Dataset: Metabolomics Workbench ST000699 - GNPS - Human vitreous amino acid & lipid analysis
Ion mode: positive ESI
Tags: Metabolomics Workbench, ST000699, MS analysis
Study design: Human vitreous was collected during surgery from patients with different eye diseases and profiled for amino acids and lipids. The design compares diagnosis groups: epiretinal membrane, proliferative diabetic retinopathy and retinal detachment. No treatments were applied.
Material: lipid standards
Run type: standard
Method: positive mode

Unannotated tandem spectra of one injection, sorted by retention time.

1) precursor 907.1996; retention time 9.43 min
# above 30% of base peak
355.070, 356.071, 429.089, 430.091
# 10-30%
221.084, 281.052, 282.052, 341.019, 342.018, 503.106, 504.108, 890.233
# below 10%
207.032, 222.085, 295.104, 415.037, 416.039, 904.342

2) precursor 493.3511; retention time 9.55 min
# above 30% of base peak
102.129, 493.348
# 10-30%
103.133, 349.239
# below 10%
58.072, 60.084, 88.113, 97.083, 103.088, 127.120, 293.170, 296.908, 327.252, 355.276, 364.170, 373.895, 412.089, 432.950

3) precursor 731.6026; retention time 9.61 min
# above 30% of base peak
731.606
# below 10%
59.062, 341.266, 549.429, 585.161, 671.212, 671.259, 671.524

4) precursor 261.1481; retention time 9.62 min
# above 30% of base peak
98.977, 158.998
# 10-30%
99.980, 139.999, 140.958, 141.005, 158.016, 159.034, 160.003, 160.039, 200.983, 201.063, 201.108, 242.946
# below 10%
54.988, 100.975, 178.052, 220.053

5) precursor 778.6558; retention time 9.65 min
# above 30% of base peak
743.621, 778.660
# 10-30%
221.047, 473.330, 491.338, 761.637
# below 10%
209.010, 237.043, 239.060, 253.038, 461.295, 479.302, 489.322, 507.335, 725.609, 731.580, 731.607, 760.651

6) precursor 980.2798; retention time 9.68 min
# above 30% of base peak
429.088, 980.273
# 10-30%
281.051, 355.070, 503.106
# below 10%
147.065, 207.031, 221.084, 295.103, 299.061, 341.018, 359.027, 369.122, 400.982, 415.036, 725.163, 963.250, 977.115

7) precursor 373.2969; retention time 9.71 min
# above 30% of base peak
271.945, 289.949, 355.276, 373.302
# 10-30%
98.976, 166.952, 268.979, 269.027, 270.971
# below 10%
57.073, 102.132, 208.942, 229.175, 290.947, 313.931, 331.003, 331.876, 356.116

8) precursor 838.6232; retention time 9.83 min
# above 30% of base peak
761.506, 773.542, 838.626
# 10-30%
533.748, 613.888, 791.556
# below 10%
521.260, 532.736, 534.767, 614.893, 718.469, 761.570, 779.510, 779.543, 803.564, 803.608, 809.563, 821.583

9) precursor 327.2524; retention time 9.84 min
# above 30% of base peak
224.978, 266.989, 327.251
# 10-30%
57.072
# below 10%
67.053, 88.116, 109.101, 127.112, 152.064, 153.070, 168.058, 174.992, 215.075, 233.050, 251.006, 251.047, 292.196, 309.257

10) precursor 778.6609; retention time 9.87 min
# above 30% of base peak
743.620, 778.664
# 10-30%
221.049, 473.334, 491.341, 761.633
# below 10%
209.012, 237.040, 253.035, 461.292, 479.305, 507.336, 725.609, 725.623, 731.586, 731.626, 760.658, 761.667

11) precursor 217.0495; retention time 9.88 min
# above 30% of base peak
98.976, 158.012
# 10-30%
157.018, 175.985, 217.049
# below 10%
54.987, 56.968, 71.958, 97.994, 111.960, 115.957, 115.965, 116.986, 133.978, 157.973, 173.081, 176.024, 180.983

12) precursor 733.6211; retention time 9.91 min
# above 30% of base peak
579.537, 698.704, 733.615
# 10-30%
413.267, 629.192, 673.359, 696.703, 697.706
# below 10%
59.063, 59.069, 88.112, 89.117, 361.347, 579.565, 673.177, 673.296, 716.510

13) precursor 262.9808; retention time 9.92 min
# above 30% of base peak
104.993, 262.983
# 10-30%
98.975, 101.009, 143.059, 162.003, 180.977, 203.039
# below 10%
82.999, 102.971, 119.020, 142.977, 143.020, 161.034, 203.078, 203.100, 220.984, 249.898

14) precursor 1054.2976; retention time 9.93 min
# above 30% of base peak
1054.294
# 10-30%
281.052, 355.070, 429.089, 503.108
# below 10%
207.032, 221.085, 295.104, 299.062, 341.018, 369.123, 415.038, 489.056, 577.126, 799.182, 1021.240, 1037.270, 1050.899

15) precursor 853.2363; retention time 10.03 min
# above 30% of base peak
548.769, 612.886, 853.229
# 10-30%
549.773
# below 10%
547.766, 550.785, 551.492, 579.527, 611.880, 613.874, 613.901, 614.896, 644.823, 765.623, 801.606, 801.631, 817.657, 819.642

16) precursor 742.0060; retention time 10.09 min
# above 30% of base peak
742.007
# 10-30%
577.852, 659.930
# below 10%
576.847, 739.624

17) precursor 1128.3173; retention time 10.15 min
# above 30% of base peak
1128.314
# 10-30%
355.070, 429.089, 503.108
# below 10%
207.032, 221.085, 281.052, 295.104, 299.062, 341.018, 369.122, 415.037, 489.055, 577.127, 651.144, 1095.256, 1111.291, 1124.676

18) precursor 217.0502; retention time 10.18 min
# above 30% of base peak
98.976, 158.012
# 10-30%
97.991, 116.987, 133.974, 175.984, 217.048
# below 10%
54.997, 71.953, 115.964, 134.956, 155.069, 156.984, 157.016, 157.937, 157.976, 158.995, 176.022

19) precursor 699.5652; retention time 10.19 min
# above 30% of base peak
579.535, 601.514, 699.566
# below 10%
120.969, 253.250, 414.272, 429.239, 447.247, 599.613, 622.409, 639.302, 639.366, 697.248, 697.318

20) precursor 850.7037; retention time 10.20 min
# above 30% of base peak
799.630, 815.661, 817.639, 833.674, 850.696
# 10-30%
295.066, 547.348, 565.359, 803.627
# below 10%
281.050, 533.333, 563.340, 730.429, 731.429, 785.607, 790.396, 790.490, 833.711

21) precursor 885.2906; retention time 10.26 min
# above 30% of base peak
580.829, 885.291
# 10-30%
581.835, 612.885, 613.892
# below 10%
579.822, 582.837, 611.882, 614.894

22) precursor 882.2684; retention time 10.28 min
# above 30% of base peak
882.271
# 10-30%
577.809, 578.817, 579.822
# below 10%
576.794, 576.812, 580.831, 581.830, 582.844, 609.869, 610.874, 611.885, 612.883, 612.907, 613.884, 613.924

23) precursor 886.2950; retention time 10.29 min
# above 30% of base peak
581.836, 886.295
# 10-30%
613.891
# below 10%
580.827, 582.838, 612.891, 614.898

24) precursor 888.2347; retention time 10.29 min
# above 30% of base peak
888.236
# 10-30%
582.840
# below 10%
581.836, 583.813, 583.844, 612.878, 614.890, 615.898, 633.870, 827.830, 828.060, 885.411

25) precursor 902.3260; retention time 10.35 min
# above 30% of base peak
597.864, 613.892, 902.325
# below 10%
596.857, 598.867, 612.885, 614.895, 899.429

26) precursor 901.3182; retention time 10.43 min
# above 30% of base peak
596.856, 901.315
# 10-30%
597.863, 612.883, 613.891
# below 10%
595.850, 598.867, 611.879, 614.898, 898.416

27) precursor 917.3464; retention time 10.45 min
# above 30% of base peak
612.884, 613.890, 917.342
# 10-30%
611.879, 614.897
# below 10%
610.907, 615.897, 914.393

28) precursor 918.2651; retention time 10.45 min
# above 30% of base peak
612.886, 613.891
# 10-30%
614.899
# below 10%
611.901, 615.515, 615.896, 915.397

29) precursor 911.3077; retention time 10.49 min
# above 30% of base peak
911.308
# 10-30%
606.847, 607.853, 608.859, 609.864, 610.873, 611.877
# below 10%
551.495, 605.841, 612.885, 613.891, 908.394

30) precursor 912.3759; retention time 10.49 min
# above 30% of base peak
607.854, 608.860, 609.866, 610.873, 611.878, 612.884
# 10-30%
613.889
# below 10%
606.847, 909.381

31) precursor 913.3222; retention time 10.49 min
# above 30% of base peak
608.860, 609.866, 610.872, 913.320
# 10-30%
611.878, 612.885
# below 10%
607.855, 613.889, 614.894, 910.390

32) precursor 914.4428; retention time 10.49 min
# above 30% of base peak
609.868, 610.874, 611.880, 612.886
# 10-30%
608.861, 613.892
# below 10%
614.896, 911.389

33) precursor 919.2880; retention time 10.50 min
# above 30% of base peak
613.892, 614.895
# 10-30%
612.887, 615.903
# below 10%
611.896, 916.392

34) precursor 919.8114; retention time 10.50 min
# above 30% of base peak
613.893, 614.896
# below 10%
612.888, 615.901

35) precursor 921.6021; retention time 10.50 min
# above 30% of base peak
614.896, 615.899, 616.902
# 10-30%
613.892
# below 10%
632.856, 633.861, 918.344

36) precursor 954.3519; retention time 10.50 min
# above 30% of base peak
954.345
# 10-30%
615.900, 921.296
# below 10%
59.063, 610.882, 611.869, 611.892, 613.885, 613.904, 614.900, 616.884, 616.913, 622.301, 632.870, 921.343, 921.372

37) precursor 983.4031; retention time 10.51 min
# above 30% of base peak
983.394
# 10-30%
88.113, 923.302, 924.311
# below 10%
89.122, 283.045, 343.016, 429.073, 505.083, 923.281, 923.337, 925.325

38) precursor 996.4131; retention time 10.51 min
# above 30% of base peak
996.404
# 10-30%
102.131, 610.879, 611.880, 923.323
# below 10%
102.139, 610.855, 612.893, 914.230, 914.256, 923.344, 954.255, 993.035

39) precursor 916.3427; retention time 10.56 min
# above 30% of base peak
611.880, 612.886, 916.339
# 10-30%
613.892
# below 10%
609.885, 610.873, 614.895, 913.392

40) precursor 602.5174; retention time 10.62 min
# above 30% of base peak
88.113, 602.515
# 10-30%
440.382, 441.380, 483.363, 515.005, 525.210, 537.254
# below 10%
102.130, 217.123, 328.260, 329.265, 385.325, 413.281, 413.350, 427.308, 540.218, 555.251

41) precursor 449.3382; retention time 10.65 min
# above 30% of base peak
59.062, 449.342
# 10-30%
367.242
# below 10%
288.155, 328.958

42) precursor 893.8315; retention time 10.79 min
# above 30% of base peak
828.663, 846.670, 858.709, 876.719
# 10-30%
576.384
# below 10%
323.096, 324.098, 339.094, 575.379, 591.374, 592.382, 593.391, 594.391, 816.629, 827.656, 845.671, 857.697, 893.842

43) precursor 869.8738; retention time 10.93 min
# above 30% of base peak
580.539, 581.542, 582.545
# 10-30%
579.536
# below 10%
254.257, 867.034

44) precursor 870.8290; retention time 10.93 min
# above 30% of base peak
581.541, 582.545, 583.547, 870.830
# 10-30%
580.538
# below 10%
579.533

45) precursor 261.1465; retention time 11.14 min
# above 30% of base peak
98.976, 160.005, 160.037
# 10-30%
99.979, 99.989, 113.067, 140.003, 142.034, 158.997, 159.970, 177.008, 201.021, 201.072
# below 10%
97.991, 141.001, 159.046, 160.987, 177.045

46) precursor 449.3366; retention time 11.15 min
# above 30% of base peak
59.063, 449.339
# 10-30%
367.248
# below 10%
59.085, 88.111, 344.894, 388.954

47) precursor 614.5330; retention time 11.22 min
# above 30% of base peak
88.113, 563.338, 614.534
# 10-30%
281.016, 453.394, 489.045, 579.362, 579.531, 597.462
# below 10%
297.018, 313.269, 327.051, 327.257, 341.305, 425.399, 579.400, 581.370, 597.382

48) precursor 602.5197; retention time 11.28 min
# above 30% of base peak
88.112, 602.517
# 10-30%
102.129, 327.259, 483.358
# below 10%
328.262, 384.326, 412.345, 413.353, 440.379, 441.314, 441.374, 441.390, 468.414, 473.211, 525.215, 537.238, 585.342

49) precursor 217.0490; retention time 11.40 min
# above 30% of base peak
98.976, 158.012
# 10-30%
175.986, 176.019, 217.050
# below 10%
54.988, 56.966, 71.954, 97.994, 115.964, 116.985, 133.975, 139.966, 140.002, 156.973, 157.018, 157.974, 193.999

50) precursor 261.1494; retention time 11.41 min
# above 30% of base peak
98.976, 99.980, 160.001
# 10-30%
140.002, 141.005, 142.034, 158.996, 159.034, 160.033, 177.008, 201.069, 242.976
# below 10%
113.060, 116.985, 200.021, 201.027, 219.016, 220.056

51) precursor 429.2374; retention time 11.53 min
# above 30% of base peak
383.315, 429.242
# 10-30%
102.128, 368.900, 368.950
# below 10%
89.114, 103.130, 309.177, 324.945, 325.155, 346.985

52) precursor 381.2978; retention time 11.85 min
# above 30% of base peak
381.300
# 10-30%
260.958
# below 10%
88.114, 102.128, 103.132, 216.948, 238.928, 276.976, 278.968, 280.096, 280.932, 298.948, 320.941, 320.995, 321.012, 321.112, 339.966, 364.309

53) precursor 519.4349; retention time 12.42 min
# above 30% of base peak
129.102, 329.260, 356.287, 357.290, 358.293, 519.435
# 10-30%
87.056, 328.257, 330.262, 358.231, 413.268, 459.198
# below 10%
127.112, 327.254, 355.288, 414.987, 458.989, 459.066

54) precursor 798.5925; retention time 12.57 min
# above 30% of base peak
391.284
# 10-30%
149.023, 279.158, 798.585
# below 10%
113.133, 167.033, 261.151, 408.307, 660.357, 737.362, 738.267, 738.386, 738.439, 739.442, 747.520, 749.503, 765.529

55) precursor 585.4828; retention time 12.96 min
# above 30% of base peak
59.063, 585.481
# 10-30%
508.334
# below 10%
195.036, 413.257, 413.281, 437.151, 498.293, 526.359, 541.225

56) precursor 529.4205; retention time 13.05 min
# above 30% of base peak
59.063, 529.419
# 10-30%
139.122, 469.212
# below 10%
88.113, 102.130, 311.123, 328.251, 368.291, 413.263, 425.018, 469.000, 469.063, 469.093, 469.185

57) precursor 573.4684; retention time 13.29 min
# above 30% of base peak
383.316, 384.319, 412.350
# 10-30%
59.063, 355.284, 356.286, 411.348
# below 10%
102.129, 127.110, 155.143, 156.146, 182.191, 183.173, 300.223, 327.255, 328.260, 415.276, 513.202

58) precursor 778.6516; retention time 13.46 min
# above 30% of base peak
743.622, 778.658
# 10-30%
221.048, 473.331, 491.340, 761.633
# below 10%
209.012, 237.042, 239.055, 461.292, 479.302, 489.318, 507.335, 713.577, 718.477, 725.616, 731.586, 760.645

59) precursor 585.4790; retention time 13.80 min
# above 30% of base peak
59.062, 585.482
# below 10%
195.152, 195.182, 243.015, 413.271, 465.215, 508.336, 525.150, 525.335, 541.234

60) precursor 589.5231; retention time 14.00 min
# above 30% of base peak
59.062, 413.267, 589.529
# 10-30%
470.354, 521.385
# below 10%
88.114, 102.128, 199.130, 199.149, 428.308, 485.196, 527.246, 529.179
